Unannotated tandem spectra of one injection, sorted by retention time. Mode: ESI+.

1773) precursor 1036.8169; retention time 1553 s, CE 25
971.7283=100.0
972.7302=51.6
305.2500=14.9
218.0125=9.8
188.9610=9.6
386.2563=9.2
192.2255=8.9
318.2171=8.7
501.2626=8.7
241.1642=8.0
936.2075=7.9
158.1511=7.7
807.2209=7.6
220.2293=7.3
134.0265=7.3
374.0240=6.9
513.2274=6.7

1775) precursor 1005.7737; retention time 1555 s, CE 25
305.2467=100.0
1005.7726=65.3
683.5215=19.1
361.2727=8.3

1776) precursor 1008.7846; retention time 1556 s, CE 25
305.2468=100.0
1006.7761=81.1
306.2502=56.3
684.5251=20.5
683.5216=8.8
361.2729=8.6
307.2527=5.8
362.2756=5.6
1008.7850=5.6
685.5290=4.3
111.8640=4.2

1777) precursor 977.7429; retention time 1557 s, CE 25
291.2314=100.0
305.2468=82.7
977.7424=79.3
669.5066=30.6
655.4910=13.9
347.2574=11.7
361.2733=9.0
165.1265=3.2
235.1687=2.7
687.5181=2.4
329.2468=2.2

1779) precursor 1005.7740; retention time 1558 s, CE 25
305.2467=100.0
1005.7729=58.7
683.5220=19.2
361.2730=9.2

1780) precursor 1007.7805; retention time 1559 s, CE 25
305.2465=100.0
306.2499=56.8
1007.7778=24.6
684.5240=17.8
361.2726=8.2
683.5204=7.0
307.2527=5.8
362.2758=5.2
685.5266=4.4
111.8638=3.6

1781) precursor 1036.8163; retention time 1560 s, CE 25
971.7228=100.0
972.7312=39.2
291.2290=28.1
305.2547=25.3
991.7462=17.4
347.2573=14.2
917.2485=12.3
185.2301=11.4
588.9421=11.4
712.4107=11.2
136.8470=10.3
561.2927=10.0

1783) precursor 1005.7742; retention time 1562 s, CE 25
305.2468=100.0
1005.7734=76.7
683.5222=20.6
361.2730=8.9
701.5322=2.0

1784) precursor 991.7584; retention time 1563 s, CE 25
291.2313=100.0
319.2625=60.5
991.7585=57.6
305.2465=46.5
683.5219=35.4
347.2573=16.3
655.4908=15.3
375.2885=9.7
669.5070=7.9
361.2732=4.6
165.1269=3.4
235.1682=2.3
357.2786=2.2
329.2478=2.0

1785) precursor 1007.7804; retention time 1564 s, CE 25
305.2466=100.0
306.2501=55.7
1007.7780=24.7
684.5244=18.4
361.2728=8.3
683.5211=6.8
307.2530=5.9
362.2758=5.3
685.5278=3.7
111.8640=3.6

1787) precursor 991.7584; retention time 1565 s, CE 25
291.2310=100.0
991.7570=58.3
319.2621=55.4
305.2463=50.4
683.5213=35.3
655.4899=15.5
347.2570=15.0
375.2878=10.3
669.5063=9.0
361.2727=4.6
165.1270=3.1
329.2469=3.0
235.1691=2.7
357.2770=2.0

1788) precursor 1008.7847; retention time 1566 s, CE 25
305.2467=100.0
1006.7757=66.1
306.2502=56.4
684.5250=17.6
361.2728=8.6
683.5220=7.7
307.2530=6.3
362.2762=5.6
1008.7822=5.2
685.5294=4.0
111.8640=3.4

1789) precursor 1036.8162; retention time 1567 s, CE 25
971.7291=100.0
991.7583=74.9
291.2311=57.2
972.7428=42.5
749.8752=39.5
721.0081=37.3
655.4862=36.8
346.0333=36.1
885.6605=35.8
308.6843=35.0
679.6774=34.9
246.1244=33.2
287.0451=31.7
425.8399=31.0
840.9195=30.8
181.8369=30.0
784.3659=29.5
852.9733=27.2
181.8245=26.1

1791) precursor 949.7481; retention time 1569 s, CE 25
949.7453=100.0
291.2310=92.3
641.5114=45.2
289.2152=20.2
347.2569=19.3
655.4898=14.4
643.5258=8.3
277.2514=7.2
653.4738=4.0
345.2408=3.4
165.1266=3.2
329.2463=2.5
305.2450=2.4
365.2679=2.4
931.7297=2.3
373.3079=1.9

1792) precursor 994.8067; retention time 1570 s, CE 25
291.2309=100.0
992.7602=67.1
305.2463=57.0
292.2342=50.8
319.2621=49.0
306.2497=33.8
684.5245=31.4
320.2654=29.4
347.2572=13.8
683.5201=12.8
656.4948=11.9
348.2600=9.6
670.5086=8.6
375.2883=7.6
685.5267=6.6
376.2928=5.2
361.2712=5.0
655.4909=4.9
165.1268=4.2
293.2370=4.1
669.5076=3.6
362.2751=3.4
321.2672=2.8
307.2517=2.6
235.1691=2.4
657.4993=2.4

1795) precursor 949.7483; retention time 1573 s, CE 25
949.7464=100.0
291.2311=95.6
641.5117=48.0
289.2153=23.4
347.2570=18.7
655.4899=14.0
643.5272=7.1
277.2520=7.0
653.4746=5.3
345.2411=3.7
329.2465=3.2
165.1269=2.8
931.7347=2.6
235.1682=2.0
373.3090=1.9

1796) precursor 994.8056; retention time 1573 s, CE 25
291.2310=100.0
992.7614=85.0
305.2467=77.5
292.2343=53.1
319.2621=51.7
306.2499=43.2
684.5255=33.7
320.2659=26.2
347.2576=12.9
656.4949=11.9
683.5234=11.4
670.5089=10.2
348.2603=8.8
685.5316=7.7
361.2729=6.3
375.2879=6.2
669.5041=5.3
293.2377=5.1
655.4986=4.9
165.1271=4.8
376.2923=4.4
657.4950=3.4
307.2522=3.0
321.2714=2.7
235.1678=2.3
492.1830=2.1

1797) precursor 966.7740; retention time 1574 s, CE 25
291.2311=100.0
292.2343=52.9
656.4938=28.4
964.7397=20.9
305.2468=16.7
347.2569=16.0
655.4888=12.8
348.2602=10.7
306.2495=7.7
657.4960=7.0
293.2382=5.9
165.1268=3.2
235.1693=2.6
329.2458=2.1

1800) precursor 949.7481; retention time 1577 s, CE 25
949.7474=100.0
291.2310=87.2
641.5117=48.5
289.2153=20.4
347.2569=18.9
655.4905=15.0
643.5276=8.3
277.2517=7.6
653.4756=5.3
345.2411=3.6
165.1266=3.1
329.2465=3.0
931.7361=2.4
365.2672=1.9
373.3102=1.8

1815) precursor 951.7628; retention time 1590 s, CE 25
291.2310=100.0
951.7614=82.9
305.2465=62.5
949.7480=26.2
643.5269=25.7
347.2570=17.3
641.5115=16.3
629.5109=14.7
669.5067=11.8
289.2151=9.8
655.4899=8.9
292.2338=7.8
642.5149=7.2
361.2727=7.1
277.2516=3.7
948.7311=3.1
329.2473=2.9
165.1268=2.5
656.4944=2.2
687.5148=2.2

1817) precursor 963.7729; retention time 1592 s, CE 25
291.2309=100.0
963.7636=80.5
961.7353=30.2
305.2462=26.1
655.4787=20.4
347.2569=16.8
303.2307=7.5
641.5129=5.2
289.2148=4.5
107.0845=4.3
319.2623=3.8
655.5698=3.8
669.5024=3.5
361.2722=3.5
165.1274=2.6
277.2519=2.5
329.2451=2.4
235.1688=2.3

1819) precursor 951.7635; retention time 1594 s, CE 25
291.2312=100.0
951.7619=81.4
305.2466=49.8
643.5269=31.4
949.7480=22.3
347.2570=17.7
641.5121=13.1
629.5112=11.1
655.4900=9.9
669.5067=9.6
289.2150=7.5
361.2729=6.7
642.5144=5.2
292.2340=4.9
948.7303=3.2
165.1266=3.2
277.2521=2.7
329.2463=2.7
235.1689=2.4

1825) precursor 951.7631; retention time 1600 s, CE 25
291.2314=100.0
951.7621=50.5
305.2468=33.5
643.5278=31.0
347.2574=19.5
949.7462=18.5
655.4903=12.1
948.7185=12.1
641.5130=11.1
289.2155=7.8
629.5114=7.4
669.5059=5.8
292.2340=5.5
642.5155=5.0
361.2731=3.8
277.2521=2.9
165.1268=2.9
329.2463=2.2
235.1689=2.2
365.2667=2.1

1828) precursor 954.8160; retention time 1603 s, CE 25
291.2310=100.0
951.7613=31.6
643.5266=28.9
305.2462=27.7
952.7634=21.8
292.2339=20.8
347.2568=16.5
644.5287=14.0
629.5109=9.7
909.7518=9.1
655.4889=8.6
601.5179=7.7
306.2498=6.4
627.4958=6.0
348.2602=5.0
656.4936=4.8
645.5336=4.6
361.2724=3.9
669.5070=3.5
329.2465=2.9
165.1263=2.5
293.2378=2.2
630.5110=2.1

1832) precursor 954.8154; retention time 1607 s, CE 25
291.2310=100.0
643.5269=26.3
951.7629=23.9
292.2341=22.0
305.2463=20.9
347.2570=19.3
952.7639=18.2
644.5302=15.2
909.7510=13.8
601.5167=10.5
629.5110=9.2
655.4908=8.2
627.4957=5.5
656.4938=4.6
348.2606=4.6
306.2500=3.9
645.5336=3.1
165.1269=2.9
361.2715=2.7
329.2468=2.5
669.5076=2.4
293.2371=2.1

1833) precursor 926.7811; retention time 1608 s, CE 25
291.2308=100.0
305.2465=99.0
924.7693=78.8
306.2506=34.5
617.5115=26.7
923.7693=24.1
601.5189=23.3
602.5215=20.4
292.2334=14.4
644.5327=14.1
347.2548=13.6
361.2719=13.3
643.5188=13.0
277.2157=10.9
618.5172=10.4
642.5114=10.2
655.4974=9.0
333.0739=8.3
641.5134=8.0
307.2542=6.1
909.2317=5.7
920.3393=5.6
629.5240=5.2
210.8716=4.9
815.8999=4.8
135.1234=4.6
123.1155=4.4
249.9872=4.2
389.2275=4.1
218.9716=3.8
150.8104=3.7

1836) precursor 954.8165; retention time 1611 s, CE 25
291.2312=100.0
951.7631=25.3
292.2343=22.4
305.2466=21.7
643.5281=20.4
952.7639=18.1
347.2574=17.2
644.5294=14.7
909.7519=14.1
601.5174=9.4
629.5082=9.2
655.4895=6.3
306.2489=5.4
627.4935=4.5
656.4956=3.6
625.4817=3.5
348.2612=3.4
329.2466=2.8
289.2170=2.8
645.5334=2.6
631.5197=2.6
165.1263=2.5
235.1692=2.1

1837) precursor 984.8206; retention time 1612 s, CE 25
291.2314=100.0
629.5090=20.9
937.7449=19.7
655.4918=15.1
347.2559=13.0
670.1523=13.0
938.7285=11.5
786.2742=10.2
523.0771=10.1
256.0137=9.9
138.0045=9.8
600.1985=9.7
243.1228=9.5
276.2750=9.4
662.2108=8.4
114.0744=7.7

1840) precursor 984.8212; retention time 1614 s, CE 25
291.2326=100.0
631.5306=32.1
129.9786=25.1
120.9297=24.9
939.7579=22.7
591.9861=21.3
488.4511=21.2
677.5397=21.0
266.9513=20.9
869.5789=20.3
191.7949=20.1
392.2017=19.8
470.1970=19.7
393.7533=18.8
694.9913=18.5
389.8050=18.1
241.2063=17.8
803.4877=17.3
281.3211=17.0
218.1721=16.2

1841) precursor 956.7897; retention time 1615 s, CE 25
291.2306=100.0
909.7500=60.0
601.5187=43.7
629.5103=29.8
347.2571=27.6
292.2337=26.0
627.4969=25.3
910.7565=24.7
625.4854=19.9
954.7505=18.5
602.5146=17.4
238.3030=12.5
757.9485=12.4
242.9921=12.1
342.1896=11.5
314.3656=10.9
831.4199=10.9
587.1556=10.5
369.1546=10.4
573.1256=10.3
459.8250=9.9
421.6502=9.5
730.3933=9.5
193.0529=9.2
938.7352=9.0

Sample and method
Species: Hevea collina
Mass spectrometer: Thermo LTQ XL
Method: positive mode, reversed phase C18
Material: latex
Run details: sample source: Latex; species: H. collina
Dataset: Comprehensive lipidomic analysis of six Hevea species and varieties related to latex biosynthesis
